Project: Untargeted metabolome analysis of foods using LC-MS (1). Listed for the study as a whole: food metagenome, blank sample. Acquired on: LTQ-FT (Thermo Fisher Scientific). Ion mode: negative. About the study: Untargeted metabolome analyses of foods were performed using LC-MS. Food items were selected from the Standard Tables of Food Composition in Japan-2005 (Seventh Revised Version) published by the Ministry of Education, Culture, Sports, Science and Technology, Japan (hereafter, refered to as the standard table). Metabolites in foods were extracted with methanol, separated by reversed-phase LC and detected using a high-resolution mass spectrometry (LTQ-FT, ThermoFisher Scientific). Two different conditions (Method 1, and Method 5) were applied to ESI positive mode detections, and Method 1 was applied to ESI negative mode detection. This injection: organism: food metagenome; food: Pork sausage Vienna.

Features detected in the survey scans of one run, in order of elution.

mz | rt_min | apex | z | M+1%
952.415 | 40.99 | 3.3e4 | 2 | 95
728.330 | 40.99 | 1.4e4 | 2 | 71
1268.591 | 40.99 | 4.0e3 | - | -
860.450 | 40.99 | 3.4e3 | 2 | 105
934.021 | 40.99 | 3.0e3 | 2 | 92
1110.521 | 41.05 | 1.6e4 | 2 | 113
835.876 | 41.05 | 8.5e3 | 2 | 77
945.468 | 41.10 | 5.4e3 | 2 | 107
982.912 | 41.10 | 2.9e3 | 2 | 69
849.436 | 41.15 | 8.4e3 | 1 | 39
758.303 | 41.15 | 6.1e3 | 1 | 44
1374.671 | 41.15 | 3.3e3 | 2 | 166
1177.518 | 41.19 | 1.5e4 | 1 | 61
1042.542 | 41.19 | 4.0e3 | 1 | 41
850.941 | 41.24 | 6.2e3 | 2 | 77
1089.077 | 41.24 | 2.7e3 | 2 | 177
285.098 | 41.29 | 1.4e4 | 1 | 14
867.415 | 41.29 | 5.8e3 | 2 | 95
1190.619 | 41.29 | 2.7e3 | - | -
994.427 | 41.29 | 2.6e3 | 2 | 74
512.272 | 41.33 | 1.0e4 | 1 | 25
1191.618 | 41.33 | 3.3e3 | 1 | 26
1113.533 | 41.33 | 2.7e3 | 1 | 52
356.183 | 41.38 | 2.7e4 | 1 | 18
377.135 | 41.38 | 4.0e3 | - | -
994.976 | 41.43 | 1.8e4 | 2 | 97
577.156 | 41.43 | 1.6e4 | 1 | 31
792.851 | 41.43 | 8.8e3 | 2 | 65
597.146 | 41.43 | 2.9e3 | - | -
839.407 | 41.43 | 2.7e3 | - | -
987.934 | 41.48 | 2.9e3 | 2 | 116
545.273 | 41.53 | 5.3e3 | 1 | 30
966.466 | 41.58 | 5.6e3 | 2 | 85
685.341 | 41.58 | 5.4e3 | 1 | 35
1059.500 | 41.58 | 3.5e3 | 2 | 126
604.230 | 41.68 | 5.0e3 | 1 | 35
838.430 | 41.73 | 7.3e3 | 1 | 34
766.831 | 41.73 | 3.6e3 | 2 | 84
823.899 | 41.78 | 3.9e3 | 2 | 84
1007.433 | 41.83 | 3.5e3 | 1 | 51
672.749 | 42.02 | 5.5e3 | 2 | 56
1170.555 | 42.02 | 3.0e3 | 1 | 36
415.088 | 42.12 | 1.5e4 | 1 | 17
1190.073 | 42.17 | 8.9e3 | 2 | 120
955.368 | 42.17 | 7.1e3 | 1 | 56
832.347 | 42.27 | 3.2e3 | 1 | 46
1011.175 | 42.27 | 3.1e3 | - | -
1225.591 | 42.42 | 3.4e3 | 2 | 125
1044.510 | 42.48 | 2.8e4 | 2 | 124
795.389 | 42.48 | 3.1e3 | 2 | 86
922.950 | 42.58 | 2.1e4 | 2 | 93
1032.438 | 42.58 | 3.4e3 | 1 | 37
1109.032 | 42.58 | 3.0e3 | - | -
1016.001 | 42.63 | 6.2e3 | 2 | 101
1123.591 | 42.63 | 4.8e3 | 1 | 54
1102.482 | 42.68 | 2.7e3 | - | -
1092.072 | 42.73 | 2.9e3 | 2 | 97
942.999 | 42.78 | 3.8e3 | 2 | 133
996.502 | 42.78 | 2.6e3 | 1 | 68
429.235 | 42.83 | 1.0e4 | 1 | 23
983.467 | 42.83 | 2.7e3 | 2 | 118
619.187 | 42.88 | 4.1e3 | 1 | 26
1225.591 | 42.88 | 3.5e3 | 2 | 151
1189.611 | 42.97 | 4.4e3 | - | -
549.167 | 42.97 | 2.7e3 | - | -
283.082 | 43.02 | 8.3e3 | 1 | 14
958.484 | 43.07 | 1.3e4 | 1 | 47
1282.598 | 43.07 | 5.9e3 | 1 | 69
1069.056 | 43.07 | 3.4e3 | 2 | 95
640.794 | 43.07 | 3.1e3 | 2 | 46
285.098 | 43.12 | 9.5e3 | 1 | 10
1126.043 | 43.17 | 3.3e4 | 2 | 127
1097.532 | 43.27 | 6.0e3 | 2 | 120
1118.046 | 43.27 | 5.9e3 | 2 | 127
1190.565 | 43.27 | 3.9e3 | 2 | 120
809.368 | 43.32 | 1.4e4 | 1 | 32
996.938 | 43.32 | 4.0e3 | 2 | 134
830.357 | 43.37 | 3.6e3 | 1 | 43
843.451 | 43.37 | 3.5e3 | 2 | 66
315.109 | 43.47 | 3.6e3 | 1 | 20
567.220 | 43.56 | 6.0e3 | 2 | 59
1135.447 | 43.56 | 5.7e3 | 1 | 51
487.182 | 43.56 | 5.6e3 | - | -
1035.547 | 43.56 | 4.6e3 | 2 | 123
1025.981 | 43.61 | 6.3e3 | 2 | 138
980.045 | 43.61 | 4.9e3 | 2 | 93
913.941 | 43.61 | 4.0e3 | 2 | 122
1230.643 | 43.61 | 3.4e3 | 2 | 115
972.485 | 43.67 | 1.2e4 | 2 | 106
766.344 | 43.82 | 7.4e3 | 1 | 38
358.198 | 43.91 | 3.1e3 | - | -
807.352 | 43.96 | 8.6e3 | 1 | 31
991.363 | 43.96 | 4.3e3 | 1 | 43
672.278 | 43.96 | 3.3e3 | 1 | 35
909.939 | 44.06 | 5.3e3 | 2 | 85
285.098 | 44.06 | 4.4e3 | - | -
685.334 | 44.11 | 2.9e3 | 2 | 52
765.278 | 44.16 | 6.0e3 | 2 | 87
1287.806 | 44.16 | 2.9e3 | 1 | 61
1158.130 | 44.21 | 3.7e3 | 2 | 154
1131.560 | 44.21 | 2.9e3 | 1 | 57
1085.554 | 44.21 | 2.9e3 | 1 | 44
1054.017 | 44.36 | 1.6e4 | 2 | 117
413.145 | 44.36 | 8.4e3 | 1 | 17
344.114 | 44.36 | 4.5e3 | 1 | 19
457.171 | 44.36 | 4.0e3 | 1 | 22
536.345 | 44.36 | 3.6e3 | 1 | 31
202.109 | 44.36 | 2.9e3 | - | -
202.108 | 44.36 | 2.9e3 | - | -
581.188 | 44.41 | 6.4e3 | 1 | 25
377.085 | 44.46 | 1.8e4 | - | -
387.114 | 44.46 | 1.8e4 | - | -
549.167 | 44.46 | 1.7e4 | 1 | 18
503.162 | 44.46 | 9.1e3 | - | -
539.138 | 44.46 | 6.7e3 | - | -
327.072 | 44.46 | 6.0e3 | 1 | 22
544.224 | 44.46 | 4.4e3 | - | -
1002.454 | 44.46 | 2.8e3 | - | -
711.220 | 44.50 | 3.6e3 | - | -
1303.702 | 44.55 | 1.2e4 | 1 | 70
628.344 | 44.55 | 7.3e3 | 2 | 70
1257.698 | 44.55 | 4.1e3 | 1 | 65
777.396 | 44.59 | 1.0e4 | 1 | 39
902.470 | 44.64 | 9.7e3 | 2 | 100
445.125 | 44.64 | 5.9e3 | 1 | 19
329.124 | 44.64 | 2.7e3 | - | -
914.432 | 44.69 | 1.0e4 | 2 | 108
772.318 | 44.74 | 5.8e3 | 1 | 32
1279.158 | 44.80 | 2.6e3 | 2 | 147
1089.980 | 44.90 | 4.1e3 | 2 | 122
693.252 | 44.90 | 3.5e3 | 2 | 74
831.286 | 44.95 | 5.8e3 | 1 | 49
1233.590 | 44.95 | 2.7e3 | 2 | 144
921.962 | 45.05 | 3.4e3 | - | -
1100.027 | 45.10 | 2.9e3 | 1 | 54
1305.597 | 45.10 | 2.8e3 | 1 | 69
563.140 | 45.20 | 1.7e4 | 1 | 31
880.416 | 45.20 | 4.3e3 | 2 | 83
341.109 | 45.20 | 3.6e3 | - | -
526.193 | 45.20 | 2.7e3 | - | -
933.972 | 45.36 | 3.3e3 | 2 | 140
1133.506 | 45.36 | 3.2e3 | 2 | 121
698.827 | 45.52 | 5.4e3 | 2 | 74
933.470 | 45.52 | 3.5e3 | - | -
632.203 | 45.52 | 2.6e3 | - | -
721.835 | 45.57 | 4.3e3 | 2 | 60
772.336 | 45.62 | 3.5e3 | 1 | 35
888.368 | 45.62 | 2.7e3 | 2 | 94
1097.539 | 45.67 | 3.3e3 | 1 | 51
317.114 | 45.67 | 2.7e3 | - | -
709.341 | 45.72 | 2.0e4 | 1 | 35
805.383 | 45.72 | 1.3e4 | 2 | 76
937.926 | 45.72 | 7.7e3 | 2 | 96
852.405 | 45.77 | 2.7e3 | 2 | 95
1301.621 | 45.83 | 3.0e3 | 1 | 72
842.462 | 45.88 | 3.0e3 | 1 | 49
1191.018 | 46.04 | 1.3e4 | 2 | 141
748.361 | 46.04 | 4.8e3 | 2 | 59
783.265 | 46.04 | 2.6e3 | 1 | 38
783.846 | 46.14 | 5.8e3 | 2 | 82
816.368 | 46.14 | 4.7e3 | 1 | 41
1152.592 | 46.14 | 4.6e3 | 2 | 152
521.216 | 46.25 | 4.2e3 | 1 | 24
573.214 | 46.25 | 3.0e3 | 1 | 33
517.193 | 46.29 | 7.4e3 | 1 | 29
886.915 | 46.29 | 4.1e3 | 2 | 104
1117.579 | 46.34 | 3.8e3 | 1 | 47
547.203 | 46.39 | 8.1e3 | 1 | 25
661.765 | 46.39 | 6.3e3 | 2 | 62
299.114 | 46.39 | 4.2e3 | 1 | 18
699.805 | 46.54 | 2.7e3 | 2 | 48
745.808 | 46.74 | 9.8e3 | 2 | 88
686.294 | 46.74 | 2.9e3 | - | -
1124.457 | 46.79 | 7.9e3 | 1 | 52
1111.492 | 46.84 | 8.9e3 | 2 | 112
561.725 | 46.84 | 5.4e3 | - | -
581.262 | 46.90 | 9.0e3 | 1 | 36
793.880 | 46.90 | 4.0e3 | 2 | 76
823.341 | 46.90 | 3.8e3 | 1 | 38
762.403 | 46.90 | 2.8e3 | - | -
236.093 | 47.00 | 3.3e3 | - | -
781.250 | 47.20 | 5.0e3 | 1 | 33
299.114 | 47.20 | 4.1e3 | 1 | 21
961.934 | 47.25 | 1.3e4 | 2 | 107
778.867 | 47.30 | 4.7e3 | 2 | 83
918.335 | 47.30 | 3.4e3 | 1 | 49
783.266 | 47.40 | 7.5e3 | 1 | 42
1084.605 | 47.46 | 2.9e3 | 1 | 56
463.088 | 47.51 | 9.5e3 | 1 | 26
796.870 | 47.56 | 6.8e3 | 2 | 88
828.404 | 47.66 | 1.3e4 | 1 | 42
672.278 | 47.66 | 3.9e3 | 1 | 26
617.330 | 47.85 | 3.8e3 | 1 | 40
686.294 | 47.90 | 3.5e3 | 1 | 44
627.779 | 47.95 | 3.0e3 | 2 | 63
827.341 | 48.11 | 2.7e3 | 2 | 92
979.489 | 48.16 | 3.4e3 | 1 | 47
857.413 | 48.21 | 4.3e3 | 2 | 83
593.151 | 48.26 | 6.4e3 | 1 | 30
672.278 | 48.26 | 5.3e3 | 1 | 40
